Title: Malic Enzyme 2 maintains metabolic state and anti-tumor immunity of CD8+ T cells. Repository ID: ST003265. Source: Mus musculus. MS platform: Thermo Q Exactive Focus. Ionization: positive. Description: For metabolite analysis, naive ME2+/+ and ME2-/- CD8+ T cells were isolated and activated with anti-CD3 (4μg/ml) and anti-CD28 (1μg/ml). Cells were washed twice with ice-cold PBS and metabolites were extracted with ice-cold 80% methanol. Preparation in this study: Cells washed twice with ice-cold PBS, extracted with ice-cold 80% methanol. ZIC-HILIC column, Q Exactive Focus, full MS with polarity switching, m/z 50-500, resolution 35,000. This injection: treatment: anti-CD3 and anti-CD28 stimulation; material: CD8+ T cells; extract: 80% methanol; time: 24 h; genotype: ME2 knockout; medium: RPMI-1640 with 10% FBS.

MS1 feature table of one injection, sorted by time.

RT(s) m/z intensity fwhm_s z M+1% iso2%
509 203.015 3.1e5 13 - - -
514 170.129 2.6e5 25 1 10 -
518 128.954 9.6e5 19 - - -
520 98.975 8.8e5 22 - - -
521 241.204 1.5e5 9 2 32 -
522 178.134 1.8e5 12 - - -
524 158.165 7.4e5 26 - - -
524 86.071 1.8e5 20 - - -
525 98.975 1.0e6 7 - - -
525 181.033 3.5e5 53 - - -
526 338.246 1.5e5 9 1 20 -
533 444.380 3.8e5 66 1 25 -
533 478.108 1.9e5 11 1 21 -
534 456.126 1.3e6 11 1 20 9
535 144.927 3.4e5 78 - - -
535 111.092 2.6e5 51 - - -
536 174.160 1.4e6 16 - - -
537 532.124 2.4e6 16 1 24 12
537 554.106 2.9e5 14 1 24 12
538 300.278 1.4e6 15 2 39 -
539 104.107 9.5e5 36 - - -
539 599.549 4.6e5 14 1 42 8
539 128.954 1.1e6 70 - - -
541 220.971 1.7e5 34 - - -
541 204.940 1.2e5 34 - - -
542 248.966 1.9e5 24 - - -
542 244.932 1.2e5 29 - - -
543 179.035 8.8e5 44 1 5 -
543 162.009 1.5e5 32 - - -
544 302.196 1.7e5 9 1 22 -
544 166.963 1.7e5 41 - - -
545 131.118 2.8e5 20 - - -
545 103.123 1.8e5 23 - - -
547 274.943 1.2e5 21 - - -
548 396.395 1.4e5 66 1 32 -
549 129.102 1.3e6 22 1 7 -
551 156.985 1.6e5 16 - - -
551 310.214 1.3e5 11 1 24 -
551 125.986 5.4e5 35 - - -
551 352.981 1.4e5 14 - - -
552 88.076 1.0e6 282 - - -
552 323.003 2.5e5 14 - - -
552 90.091 2.2e5 36 - - -
552 388.317 1.9e5 65 - - -
552 247.016 1.2e5 13 - - -
553 98.975 1.5e6 27 - - -
553 135.003 8.2e5 16 1 4 -
553 167.013 3.4e5 34 - - -
553 229.000 2.5e5 17 - - -
553 117.139 2.3e5 55 - - -
553 353.013 1.9e5 9 - - -
553 143.997 1.5e5 27 - - -
554 335.106 2.1e6 14 1 18 4
554 72.081 1.7e6 33 1 6 -
554 246.170 1.2e6 7 1 13 -
554 89.107 8.2e5 30 - - -
554 188.176 4.6e5 31 - - -
554 280.992 2.6e5 14 - - -
554 301.141 2.3e5 14 - - -
554 360.324 1.5e5 13 - - -
554 139.123 1.2e5 41 - - -
554 287.009 1.2e5 13 - - -
555 210.989 3.1e5 17 - - -
555 189.007 1.6e5 16 - - -
555 397.080 1.4e5 12 - - -
556 146.165 1.5e6 25 - - -
556 309.127 6.9e5 10 - - -
556 84.081 4.0e5 29 - - -
556 252.016 1.4e5 18 - - -
556 98.096 1.3e5 37 - - -
557 156.150 3.3e5 32 - - -
557 129.139 2.1e5 21 - - -
558 98.975 1.8e6 4 - - -
558 375.098 3.7e5 12 1 16 -
559 310.130 1.1e5 11 - - -
560 250.981 1.8e5 20 - - -
560 164.092 1.2e5 6 - - -
561 118.086 2.0e6 11 - - -
561 532.124 2.4e5 9 1 26 -
561 292.992 2.0e5 21 - - -
561 202.107 1.6e5 19 - - -
561 147.169 1.3e5 23 - - -
561 316.953 1.2e5 27 - - -
561 264.082 2.4e5 17 - - -
561 299.092 1.3e5 12 - - -
561 184.003 1.3e5 76 - - -
562 181.033 1.4e5 6 - - -
563 200.023 2.2e6 23 1 8 -
563 218.034 4.1e5 16 - - -
563 183.061 1.2e5 31 - - -
563 244.932 1.1e5 19 - - -
564 116.986 7.2e5 34 - - -
564 222.005 5.0e5 13 - - -
564 176.023 4.3e5 32 - - -
564 154.005 4.0e5 35 - - -
564 177.007 3.9e5 16 - - -
564 124.024 3.8e5 21 - - -
564 158.996 3.2e5 21 - - -
564 187.945 2.7e5 16 - - -
564 241.050 2.4e5 13 - - -
564 222.055 2.0e5 24 - - -
564 185.021 2.0e5 22 - - -
564 256.965 1.4e5 10 - - -
564 202.056 1.3e5 20 - - -
564 282.014 1.2e5 7 - - -
564 330.969 1.2e5 8 - - -
565 98.975 2.5e6 13 1 2 -
565 165.051 1.8e6 39 1 7 14
565 180.978 1.8e6 15 1 4 -
565 142.035 1.1e6 39 1 12 15
565 198.989 6.4e5 12 - - -
565 297.991 5.0e5 9 1 10 -
565 112.978 3.3e5 16 - - -
565 184.045 3.1e5 21 - - -
565 338.968 3.1e5 7 - - -
565 166.052 2.4e5 36 - - -
565 198.044 2.1e5 19 - - -
565 274.975 2.0e5 9 - - -
565 344.985 1.9e5 8 - - -
565 162.005 1.7e5 23 - - -
565 302.974 1.7e5 11 - - -
565 134.997 1.5e5 27 - - -
565 316.002 1.4e5 10 - - -
565 278.955 1.3e5 10 - - -
565 420.971 1.3e5 6 - - -
565 247.004 1.2e5 14 - - -
566 104.992 1.8e6 6 - - -
566 262.982 1.1e6 11 1 7 -
566 143.995 3.8e5 22 - - -
566 220.971 2.6e5 16 - - -
566 237.945 2.0e5 19 - - -
566 332.003 1.5e5 5 - - -
566 275.110 1.2e5 6 - - -
567 199.039 5.0e5 26 - - -
567 246.028 2.8e5 7 - - -
567 196.918 2.2e5 21 - - -
567 268.011 1.6e5 6 - - -
567 271.982 1.6e5 7 - - -
567 337.032 1.3e5 6 - - -
568 242.100 1.2e6 6 1 10 -
568 174.014 1.0e6 11 - - -
568 269.044 5.0e5 8 1 13 -
568 195.996 4.0e5 14 - - -
568 138.968 2.6e5 17 - - -
568 90.977 2.2e5 17 - - -
568 249.016 2.1e5 9 - - -
568 258.074 1.9e5 6 - - -
568 204.940 1.7e5 16 - - -
568 250.000 1.6e5 7 - - -
568 178.134 1.6e5 28 - - -
568 347.020 1.4e5 9 - - -
568 303.056 1.4e5 8 - - -
568 341.012 1.3e5 9 - - -
568 375.322 1.2e5 30 - - -
568 319.022 1.2e5 7 - - -
568 470.046 1.2e5 6 - - -
569 325.038 6.1e5 9 1 11 -
569 130.050 4.0e5 9 - - -
569 198.087 3.5e5 9 - - -
569 431.384 2.0e5 31 1 29 -
569 253.067 1.2e5 7 - - -
569 146.081 1.2e5 22 - - -
569 231.084 1.1e5 8 - - -
570 313.954 1.8e5 10 - - -
571 244.154 1.3e5 6 - - -
572 168.063 2.3e5 10 - - -
572 163.054 1.9e5 6 - - -
572 203.103 1.7e5 6 - - -
572 139.050 8.9e5 11 1 8 -
574 258.991 1.7e5 15 - - -
574 251.124 1.5e5 9 - - -
575 188.071 1.1e6 9 - - -
577 321.010 1.9e5 10 - - -
578 150.112 1.2e5 33 - - -
578 307.267 1.2e5 6 2 40 -
580 188.071 1.4e6 5 1 13 -
580 205.097 9.3e5 16 1 13 -
581 357.088 2.9e5 11 1 21 -
581 358.368 1.2e5 75 - - -
582 103.054 1.3e5 18 - - -
583 235.129 5.7e5 10 1 8 -
583 204.995 2.0e5 25 - - -
583 337.102 1.6e5 9 - - -
583 149.060 1.4e5 13 - - -
583 85.028 1.3e5 7 - - -
583 160.043 1.3e5 8 - - -
584 148.004 2.2e6 24 - - -
584 171.149 9.3e5 49 - - -
584 375.098 8.8e5 10 1 17 6
584 309.127 8.1e5 9 1 20 -
584 238.093 3.9e5 10 - - -
584 210.050 3.6e5 21 1 14 -
584 260.075 3.2e5 8 - - -
584 254.136 2.7e5 7 - - -
585 316.982 1.0e6 21 - - -
585 131.118 5.8e5 10 1 8 -
585 420.015 3.2e5 12 - - -
585 401.960 2.4e5 16 - - -
585 108.011 2.0e5 21 - - -
585 397.080 1.9e5 10 - - -
585 276.049 1.6e5 8 - - -
585 223.006 1.2e5 23 - - -
585 146.118 1.2e5 6 - - -
585 522.095 1.1e5 8 - - -
586 463.979 5.1e5 16 - - -
586 251.037 2.9e5 10 - - -
586 143.048 1.5e5 19 - - -
586 356.975 1.3e5 13 - - -
586 310.965 1.2e5 14 - - -
587 338.342 7.1e5 73 - - -
587 441.997 3.2e5 17 - - -
587 479.953 2.0e5 13 - - -
587 610.976 1.9e5 11 - - -
587 398.033 1.5e5 11 - - -
587 127.021 1.4e5 22 - - -
587 588.994 1.3e5 12 - - -
588 374.941 1.6e5 16 - - -
588 126.025 1.4e5 8 - - -
588 357.047 1.2e5 13 - - -
589 253.127 2.1e6 5 1 9 -
589 231.145 1.9e6 5 1 9 -
589 174.124 5.6e5 6 - - -
589 332.956 2.7e5 21 - - -
589 237.153 2.4e5 5 - - -
589 172.108 2.2e5 5 - - -
590 185.960 4.5e5 45 - - -
590 295.000 2.4e5 17 - - -
590 171.982 1.3e5 24 - - -
590 352.321 1.2e5 78 - - -
591 209.978 2.2e5 17 - - -
591 323.062 1.2e5 13 - - -
592 254.963 2.4e5 18 - - -
592 178.134 1.6e5 8 - - -
593 115.123 2.3e5 10 - - -
593 663.454 1.9e5 89 - - -
593 172.133 1.2e5 80 - - -
593 266.075 1.7e5 16 - - -
594 257.074 1.8e5 16 - - -
594 552.985 1.2e5 12 - - -
595 273.048 1.3e5 11 - - -
596 468.007 4.1e5 9 - - -
596 619.032 2.4e5 7 - - -
596 405.988 1.8e5 12 - - -
596 338.163 1.6e5 58 - - -
596 615.004 1.3e5 8 - - -
596 613.015 1.3e5 8 - - -
597 174.014 1.8e6 5 1 6 -
597 299.028 2.4e5 10 - - -
597 288.087 2.1e5 14 - - -
597 186.058 2.1e5 16 - - -
597 430.161 1.8e5 12 - - -
597 304.261 1.5e5 9 - - -
597 161.024 1.5e5 9 - - -
597 413.266 1.5e5 12 - - -
598 325.038 1.2e6 8 1 10 -
598 321.010 9.5e5 10 1 8 5
598 152.032 8.9e5 6 - - -
598 130.050 8.8e5 8 - - -
598 360.324 6.8e5 16 1 26 -
598 472.035 6.0e5 8 1 13 -
598 359.124 5.2e5 14 1 15 -
598 122.081 4.5e5 27 - - -
598 244.079 2.9e5 9 - - -
598 228.196 2.8e5 96 - - -
598 281.074 2.4e5 5 - - -
598 623.060 2.2e5 8 - - -
598 627.088 2.2e5 6 - - -
598 617.043 2.0e5 6 - - -
598 386.124 1.9e5 10 - - -
598 324.147 1.8e5 25 - - -
598 408.308 1.8e5 50 - - -
598 326.146 1.7e5 6 - - -
598 466.018 1.5e5 8 - - -
598 246.028 1.5e5 7 - - -
598 250.178 1.4e5 28 - - -
598 392.313 1.4e5 31 - - -
598 488.009 1.4e5 8 - - -
598 444.036 1.2e5 6 - - -
599 203.053 8.5e5 45 1 10 -
599 160.076 5.5e5 6 - - -
599 303.056 4.2e5 6 1 20 -
599 476.063 3.6e5 6 1 20 -
599 269.044 2.6e5 8 - - -
599 189.988 1.8e5 8 - - -
599 239.001 1.7e5 16 - - -
599 557.013 1.6e5 9 - - -
599 219.047 1.6e5 65 - - -
599 84.044 1.5e5 8 - - -
599 262.091 1.5e5 43 - - -
599 621.070 1.3e5 6 - - -
599 177.102 1.3e5 6 - - -
599 314.993 1.2e5 9 - - -
600 260.075 7.1e5 7 1 11 -
600 115.087 4.1e5 8 - - -
600 276.049 3.4e5 8 - - -
600 195.996 2.9e5 11 - - -
600 341.012 2.8e5 7 - - -
600 410.016 2.3e5 9 - - -
600 336.984 1.9e5 10 - - -
600 137.069 1.7e5 7 - - -
600 347.020 1.3e5 9 - - -
601 238.093 5.2e5 9 1 10 -
601 382.997 1.2e5 9 - - -
602 176.066 1.4e6 36 - - -
602 281.048 3.1e5 15 - - -
602 258.991 1.8e5 12 - - -
603 158.154 1.7e6 6 1 10 -
603 327.090 1.6e5 8 - - -
604 197.053 1.2e5 6 - - -
604 180.102 5.0e5 9 1 10 -
604 211.069 1.9e5 5 - - -
605 264.155 1.5e5 7 - - -
605 333.031 1.2e5 5 - - -
607 276.181 3.9e5 6 1 13 -
607 339.345 1.9e5 66 - - -
607 240.095 1.3e5 38 - - -
608 323.062 1.9e5 16 - - -
609 152.118 1.2e5 6 - - -
610 175.058 2.5e5 29 - - -
612 101.107 2.2e5 5 - - -
613 298.137 3.8e5 7 1 16 -
613 276.155 2.5e5 9 - - -
613 127.098 1.3e5 5 - - -
614 104.992 2.3e6 50 - - -
614 247.166 2.1e5 33 - - -
614 107.967 2.1e5 46 - - -
615 160.076 7.1e5 5 1 12 -
615 138.103 1.3e5 6 - - -
616 177.102 1.2e5 5 - - -
617 198.087 2.3e5 30 - - -
618 107.049 2.1e5 5 - - -
620 128.954 1.2e6 33 - - -
625 190.097 2.7e5 5 - - -
625 173.071 1.3e5 5 - - -
625 158.012 2.5e6 43 - - -
625 158.154 9.3e5 12 1 12 -
627 74.096 2.1e6 12 1 5 -
628 87.092 1.5e5 12 - - -
629 176.092 1.8e5 10 - - -
629 258.069 1.4e5 15 - - -
630 100.112 4.6e5 14 - - -
630 128.082 2.2e5 5 - - -
630 216.058 1.7e5 14 - - -
630 240.109 1.4e5 28 - - -
631 176.066 2.2e6 10 1 6 -
631 219.026 2.4e5 39 - - -
631 248.080 2.2e5 15 - - -
631 192.040 2.1e5 15 - - -
631 271.096 1.9e5 13 - - -
631 194.102 1.6e5 11 - - -
632 185.165 2.1e6 5 1 11 -
632 334.055 2.2e5 20 - - -
632 270.062 2.1e5 15 - - -
632 292.044 1.4e5 15 - - -
632 252.052 1.3e5 15 - - -
633 156.042 3.3e5 32 - - -
633 230.070 3.1e5 16 - - -
634 158.165 1.8e6 45 - - -
634 199.180 2.8e5 7 - - -
634 132.104 1.7e5 5 - - -
634 155.118 1.7e5 12 - - -
635 171.149 8.2e5 15 - - -
635 293.078 1.3e5 16 - - -
636 180.099 2.0e5 8 - - -
636 158.118 9.9e5 8 1 11 -
638 240.120 2.6e5 7 - - -
638 117.102 1.7e5 11 - - -
638 118.084 1.4e5 17 - - -
639 129.102 3.4e5 29 - - -
639 88.087 1.6e5 6 - - -
640 147.076 9.1e5 5 1 5 -
640 98.071 1.7e5 85 - - -
641 98.975 2.0e6 15 - - -
643 159.113 2.1e5 8 - - -
643 99.092 1.3e5 11 - - -
644 254.983 1.9e5 20 - - -
644 226.988 1.5e5 60 - - -
644 172.980 1.2e5 26 - - -
645 165.051 1.9e6 20 - - -
645 142.035 1.0e6 20 1 5 -
645 150.058 7.0e5 21 - - -
646 284.972 2.1e5 24 - - -
646 169.986 9.3e5 7 - - -
646 176.139 8.9e5 15 - - -
646 199.039 6.7e5 63 - - -
646 198.044 2.3e5 60 - - -
646 87.092 2.0e5 10 - - -
646 179.035 1.9e5 15 - - -
647 268.998 9.6e5 18 - - -
647 302.974 4.2e5 62 - - -
647 426.988 2.6e5 14 - - -
647 202.969 2.2e5 50 - - -
647 444.379 2.0e5 23 - - -
647 184.003 1.8e5 26 - - -
647 146.118 1.6e5 9 - - -
647 356.977 1.4e5 11 - - -
648 186.995 1.6e6 27 - - -
648 344.985 1.4e6 13 1 10 -
648 142.035 1.3e6 47 1 4 -
648 198.989 1.1e6 61 1 8 -
